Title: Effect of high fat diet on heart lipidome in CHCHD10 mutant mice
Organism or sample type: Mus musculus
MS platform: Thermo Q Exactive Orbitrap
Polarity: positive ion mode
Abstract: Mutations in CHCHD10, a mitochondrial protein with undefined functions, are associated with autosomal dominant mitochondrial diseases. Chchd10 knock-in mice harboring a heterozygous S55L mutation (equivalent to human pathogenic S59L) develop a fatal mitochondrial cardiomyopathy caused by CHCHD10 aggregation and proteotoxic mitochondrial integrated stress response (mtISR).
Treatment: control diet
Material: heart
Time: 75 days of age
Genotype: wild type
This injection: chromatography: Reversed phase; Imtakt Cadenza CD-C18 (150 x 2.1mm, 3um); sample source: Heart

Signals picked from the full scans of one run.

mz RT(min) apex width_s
891.8566 24.86 3.9e5 7
839.7471 24.86 3.5e5 8
963.8564 24.88 1.8e6 14
1002.8446 24.88 3.2e5 6
883.7714 24.90 4.9e6 12
962.9085 24.90 3.2e6 10
948.8911 24.90 2.2e6 11
925.7598 24.90 2.1e6 10
994.7633 24.90 8.8e5 11
941.7930 24.90 7.8e5 12
792.5528 24.90 6.9e5 54
750.5592 24.90 4.8e5 161
1021.7817 24.90 4.2e5 13
947.7859 24.90 3.1e5 8
811.6035 24.90 3.1e5 16
579.5344 24.92 1.2e6 11
899.7438 24.92 8.3e5 11
877.7432 24.92 7.8e5 10
526.4310 24.92 5.2e5 6
968.7515 24.92 4.9e5 7
991.9339 24.92 4.8e5 12
660.9529 24.92 4.8e5 152
512.4154 24.92 3.0e5 13
1058.9983 24.92 2.7e5 8
962.8533 24.94 1.8e6 19
857.7560 24.94 1.1e6 12
878.7452 24.94 9.2e5 8
1021.8951 24.94 6.7e5 25
717.6355 24.94 5.5e5 11
618.5132 24.94 3.6e5 152
633.5805 24.94 3.4e5 6
972.8020 24.94 2.9e5 10
676.0032 24.94 2.8e5 7
794.7228 24.94 2.7e5 71
894.7680 24.96 8.9e5 8
922.8760 24.96 7.5e5 8
987.8323 24.98 1.6e6 16
1012.8350 24.98 3.4e5 7
938.8518 25.00 5.2e6 17
371.3153 25.00 4.1e6 557
1013.8492 25.00 8.7e5 13
1020.8922 25.00 7.5e5 27
383.3668 25.00 6.3e5 10
704.6327 25.00 5.4e5 8
1067.9751 25.00 4.5e5 13
680.4806 25.00 3.0e5 146
1003.8053 25.00 2.8e5 14
912.8357 25.02 4.8e6 18
970.8778 25.02 3.3e6 15
671.5729 25.02 2.3e6 8
1035.9123 25.02 2.2e6 21
943.8072 25.02 6.1e5 23
1017.9451 25.02 3.6e5 16
687.5464 25.02 3.4e5 7
1052.9534 25.02 3.4e5 12
1092.9866 25.02 3.3e5 7
338.3415 25.04 6.5e5 127
892.8317 25.06 4.2e6 11
917.7911 25.06 5.7e5 17
1014.8505 25.06 4.0e5 11
697.5875 25.06 3.2e5 6
693.6365 25.08 7.5e5 8
867.8198 25.10 8.2e5 16
1034.9083 25.12 2.7e6 23
996.8914 25.12 1.3e6 16
1022.9052 25.12 7.5e5 13
845.7936 25.12 5.9e5 10
718.6489 25.12 5.7e5 8
856.8108 25.12 3.6e5 11
1090.9165 25.12 3.5e5 8
804.7807 25.12 2.6e5 11
867.7766 25.14 1.8e6 11
589.5550 25.14 1.6e6 10
893.7921 25.14 8.6e5 10
1060.9235 25.14 6.8e5 18
946.9161 25.14 4.8e5 7
1068.9860 25.14 4.5e5 12
659.5961 25.14 3.2e5 10
918.8843 25.14 3.0e5 7
888.8370 25.17 4.9e6 11
963.8328 25.17 4.9e6 10
563.5394 25.17 3.0e6 8
990.8861 25.17 2.6e6 10
1042.9714 25.17 1.7e6 11
841.7608 25.17 1.4e6 8
989.8485 25.17 1.4e6 12
1028.9559 25.17 1.2e6 12
979.8069 25.17 8.4e5 11
819.7775 25.17 5.9e5 8
1016.8990 25.17 5.8e5 10
591.5707 25.17 5.0e5 11
920.8998 25.17 4.0e5 7
1048.8114 25.17 3.5e5 8
1054.9711 25.17 3.1e5 15
392.2876 25.17 2.7e5 160
1002.9403 25.19 1.7e6 11
537.5231 25.19 1.4e6 8
810.7897 25.19 1.3e6 7
664.4572 25.19 7.0e5 148
1023.9095 25.19 5.4e5 18
1022.7958 25.19 4.4e5 10
739.0560 25.19 2.6e5 144
1016.9552 25.21 2.5e6 10
953.7915 25.21 1.2e6 7
633.5809 25.21 7.2e5 7
661.9522 25.21 5.0e5 165
871.8085 25.21 3.3e5 10
995.8372 25.21 2.6e5 11
964.8728 25.23 5.2e6 7
911.8017 25.23 3.2e6 8
990.9397 25.23 1.2e6 8
976.9237 25.23 1.0e6 10
969.8227 25.23 7.4e5 7
927.7760 25.23 5.3e5 8
565.5539 25.23 5.1e5 11
607.5655 25.23 4.9e5 6
835.6033 25.23 4.0e5 30
550.6289 25.23 2.9e5 156
1010.9086 25.25 5.2e6 13
940.8676 25.25 2.7e6 16
1036.9235 25.25 2.2e6 13
914.8524 25.25 2.2e6 17
662.9482 25.25 9.7e5 166
885.7870 25.25 7.5e5 8
949.8965 25.25 6.2e5 13
515.4255 25.25 3.6e5 142
570.4577 25.25 2.8e5 143
501.4089 25.25 2.7e5 144
1015.8648 25.29 4.9e5 13
910.8375 25.29 4.2e5 7
964.9224 25.29 3.0e5 7
1127.0608 25.31 1.4e6 7
919.8074 25.31 3.2e5 18
946.8782 25.33 5.4e6 12
972.8936 25.33 3.9e6 12
966.8834 25.33 3.4e6 13
999.9117 25.33 7.4e5 15
971.8375 25.33 5.1e5 15
941.8718 25.35 1.7e6 15
945.8217 25.35 4.5e5 15
920.8637 25.37 2.6e6 11
895.8522 25.37 4.7e5 13
675.6776 25.39 2.0e6 7
680.6329 25.39 1.0e6 7
1026.9940 25.39 6.7e5 7
1062.9391 25.39 4.9e5 17
673.5893 25.39 3.7e5 6
942.8836 25.41 1.8e6 17
858.8270 25.41 8.1e5 9
668.6340 25.41 7.3e5 6
832.8109 25.43 9.0e5 9
1071.0016 25.43 5.5e5 10
1056.9873 25.43 3.7e5 11
806.7955 25.43 3.6e5 9
1025.9267 25.43 3.0e5 15
482.4055 25.43 2.9e5 149
890.8528 25.45 4.6e6 10
916.8686 25.45 3.5e6 10
1012.9245 25.45 2.7e6 13
991.8646 25.45 1.5e6 11
895.8082 25.45 8.5e5 11
1018.9171 25.45 7.5e5 10
921.8233 25.45 6.0e5 11
1030.9718 25.45 5.0e5 13
619.6020 25.45 4.1e5 10
847.8110 25.45 3.6e5 6
735.0625 25.45 3.4e5 165
617.5865 25.45 3.4e5 12
736.0621 25.45 3.2e5 146
948.9319 25.45 3.1e5 6
1017.8790 25.45 3.0e5 12
965.8490 25.47 2.0e6 10
591.5708 25.47 1.4e6 9
869.7925 25.47 1.3e6 9
565.5547 25.47 1.2e6 9
1044.9866 25.47 6.9e5 11
737.0579 25.47 6.5e5 148
981.8234 25.47 2.7e5 9
872.8416 25.47 2.7e5 13
663.9489 25.49 5.1e5 159
593.5856 25.49 2.8e5 11
838.8219 25.51 1.5e6 9
992.9007 25.51 1.3e6 28
939.8332 25.51 1.1e6 9
843.7768 25.51 4.4e5 9
1018.9709 25.51 3.4e5 11
997.8533 25.51 2.9e5 15
884.8434 25.53 2.9e5 18
909.8676 25.55 1.4e6 10
968.8980 25.55 1.3e6 23
1020.9320 25.55 3.8e5 26
1064.9537 25.55 3.4e5 16
1000.9247 25.57 1.0e6 12
1038.9393 25.57 1.0e6 16
994.9149 25.57 9.6e5 16
912.8528 25.57 8.8e5 7
806.5689 25.57 7.4e5 5
788.6160 25.57 6.3e5 5
782.5703 25.57 5.0e5 5
787.6686 25.57 4.0e5 9
808.5840 25.57 3.7e5 5
846.8275 25.57 3.5e5 12
923.8835 25.59 4.6e5 15
886.8379 25.59 3.0e5 5
974.9097 25.63 1.9e6 11
948.8945 25.65 1.3e6 14
924.8772 25.65 3.2e5 12
529.4404 25.65 3.1e5 144
806.5692 25.69 7.6e5 5
970.9163 25.69 5.9e5 20
860.8430 25.71 6.8e5 12
886.8612 25.71 3.3e5 10
645.6182 25.71 3.2e5 10
1019.8964 25.71 2.7e5 12
918.8849 25.73 2.9e6 11
1014.9417 25.73 2.1e6 12
944.9007 25.73 1.4e6 12
923.8400 25.73 6.9e5 10
949.8556 25.73 2.9e5 11
834.8275 25.76 9.0e5 9
1040.9538 25.76 4.2e5 28
988.9264 25.78 4.8e6 9
892.8695 25.78 2.8e6 9
897.8242 25.78 7.1e5 9
619.6026 25.78 7.0e5 9
993.8818 25.80 6.3e5 10
808.8122 25.80 3.1e5 9
962.9109 25.82 2.5e6 10
866.8543 25.82 8.9e5 9
593.5870 25.82 5.1e5 10
967.8656 25.82 3.3e5 9
664.9462 25.84 3.3e5 161
937.8996 25.86 5.9e5 16
996.9322 25.86 4.2e5 17
848.8433 25.88 2.8e5 15
950.9116 25.92 5.0e5 18
1002.9419 25.94 5.5e5 13
976.9262 25.96 5.0e5 15
972.9335 26.03 4.3e5 11
888.8757 26.03 2.8e5 13
946.9174 26.05 1.2e6 10
1042.9740 26.05 4.2e5 14
862.8596 26.07 4.8e5 14
951.8722 26.07 2.9e5 10
1016.9583 26.11 9.3e5 11
920.9016 26.11 8.9e5 10
925.8569 26.13 2.8e5 9
990.9428 26.15 6.5e5 11
894.8866 26.17 2.8e5 9
890.8911 26.40 3.2e5 13
974.9493 26.43 2.9e5 11
948.9333 26.47 2.7e5 9
1125.0537 26.78 4.6e5 10
1153.0845 27.18 3.8e5 11
1127.0688 27.18 3.4e5 13
834.6003 27.20 1.8e6 5
806.5691 27.20 1.6e6 5
810.6004 27.20 1.5e6 5
760.5846 27.20 1.4e6 5
792.5539 27.20 9.4e5 5
786.6007 27.20 8.9e5 5
782.5699 27.20 7.2e5 5
788.6160 27.20 6.7e5 5
768.5543 27.20 5.0e5 5
758.5696 27.20 4.5e5 5
734.5696 27.20 3.3e5 5
365.1057 27.37 3.9e5 11
810.6003 27.39 4.6e6 5
806.5692 27.39 4.5e6 5
760.5850 27.39 4.2e6 5
786.6006 27.39 2.8e6 5
782.5692 27.39 2.6e6 5
792.5540 27.39 2.6e6 5
808.5833 27.39 2.2e6 5
758.5696 27.39 1.6e6 5
876.8009 27.39 1.3e6 5
902.8163 27.39 1.2e6 5
768.5540 27.39 1.2e6 5
784.5838 27.39 1.1e6 5
874.7856 27.39 9.9e5 5
832.5836 27.39 9.9e5 5
900.8014 27.39 9.9e5 6
734.5695 27.39 9.1e5 5
850.7853 27.39 7.2e5 6
830.5686 27.39 7.2e5 5
848.7705 27.39 6.2e5 6
553.3905 27.39 5.3e5 74
898.7860 27.39 5.2e5 5
856.5823 27.39 4.9e5 5
748.5279 27.39 4.8e5 5
790.5375 27.39 4.7e5 5
787.6675 27.39 4.3e5 6
766.5365 27.39 4.0e5 5
881.7568 27.39 3.9e5 6
907.7720 27.39 3.7e5 6
828.5515 27.39 3.7e5 5
813.6582 27.39 3.6e5 5
817.6117 27.39 3.5e5 6
905.7575 27.39 3.4e5 6
792.5893 27.39 3.4e5 5
795.6298 27.39 3.3e5 5
879.7414 27.39 3.3e5 6
393.2975 27.41 4.9e5 17
447.9041 27.41 2.6e5 13
430.9139 27.43 7.9e5 11
498.9017 27.43 5.9e5 9
566.8893 27.43 5.6e5 7
362.9264 27.43 5.4e5 10
702.8642 27.43 5.0e5 7
770.8516 27.43 3.5e5 7
634.8766 27.43 3.4e5 6
838.8393 27.43 3.3e5 6
395.4110 27.43 3.1e5 9
497.4801 27.45 2.8e5 7
608.8774 27.47 3.3e5 9
409.2714 27.49 3.3e5 10
897.7293 27.51 5.2e5 7
935.3073 27.51 3.4e5 9
932.5105 27.51 2.7e5 7
923.7455 27.53 4.2e5 9
895.7144 27.53 4.0e5 7
932.3091 27.53 3.5e5 12
869.6984 27.53 3.1e5 7
776.5920 27.53 2.7e5 6
734.5684 27.55 4.5e6 5
792.5523 27.55 4.4e6 6
764.5211 27.55 3.4e6 5
790.5732 27.55 3.4e6 5
768.5527 27.55 2.6e6 5
790.5365 27.55 2.4e6 5
748.5264 27.55 2.3e6 5
792.5880 27.55 2.2e6 5
876.7996 27.55 2.0e6 6
902.8149 27.55 1.7e6 6
766.5353 27.55 1.6e6 5
874.7843 27.55 1.6e6 6
732.5529 27.55 1.5e6 5
703.5735 27.55 1.5e6 4
900.7997 27.55 1.4e6 6
904.5894 27.55 1.3e6 5
759.6352 27.55 1.3e6 6
766.5730 27.55 1.2e6 5
850.7840 27.55 1.2e6 6
753.6126 27.55 1.2e6 5
627.5344 27.55 1.0e6 5
776.5577 27.55 1.0e6 5
836.5475 27.55 1.0e6 5
599.5034 27.55 1.0e6 16
848.7686 27.55 9.7e5 6
812.6543 27.55 9.6e5 6
804.5515 27.55 9.2e5 5
856.5811 27.55 8.9e5 6
787.6648 27.55 8.4e5 6
780.5511 27.55 7.9e5 5
774.5387 27.55 7.6e5 5
898.7846 27.55 7.6e5 6
731.6053 27.55 6.7e5 5
738.6456 27.55 6.7e5 4
838.5572 27.55 6.6e5 5
854.5520 27.55 6.1e5 5
537.5346 27.55 5.9e5 5
872.7680 27.55 5.3e5 5
813.6876 27.55 5.3e5 7
820.5830 27.55 5.2e5 5
565.5661 27.55 4.9e5 5
818.6070 27.55 4.9e5 5
822.7534 27.55 4.8e5 6
740.5215 27.55 4.8e5 5
872.5577 27.55 4.7e5 5
577.5185 27.55 4.7e5 5
814.5618 27.55 4.6e5 5
926.8140 27.55 4.4e5 6
744.5523 27.55 4.4e5 6
932.1091 27.55 4.4e5 14
931.9084 27.55 4.4e5 12
829.7970 27.55 4.3e5 5
921.7305 27.55 4.2e5 12
846.7528 27.55 4.2e5 5
756.5525 27.55 4.0e5 6
779.5916 27.55 3.9e5 6
772.5835 27.55 3.9e5 5
882.5832 27.55 3.9e5 5
887.5634 27.55 3.9e5 5
795.6319 27.55 3.8e5 6
924.7992 27.55 3.8e5 6
1168.6318 27.55 3.8e5 11
930.8452 27.55 3.7e5 5
862.6298 27.55 3.7e5 5
925.8034 27.55 3.7e5 5
931.7076 27.55 3.6e5 14
815.6974 27.55 3.6e5 6
860.6136 27.55 3.6e5 6
752.5576 27.55 3.6e5 6
840.5722 27.55 3.5e5 5
880.5659 27.55 3.4e5 6
928.8297 27.55 3.4e5 6
820.5194 27.55 3.4e5 6
746.5671 27.55 3.4e5 5
785.6501 27.55 3.3e5 5
757.6204 27.55 3.3e5 6
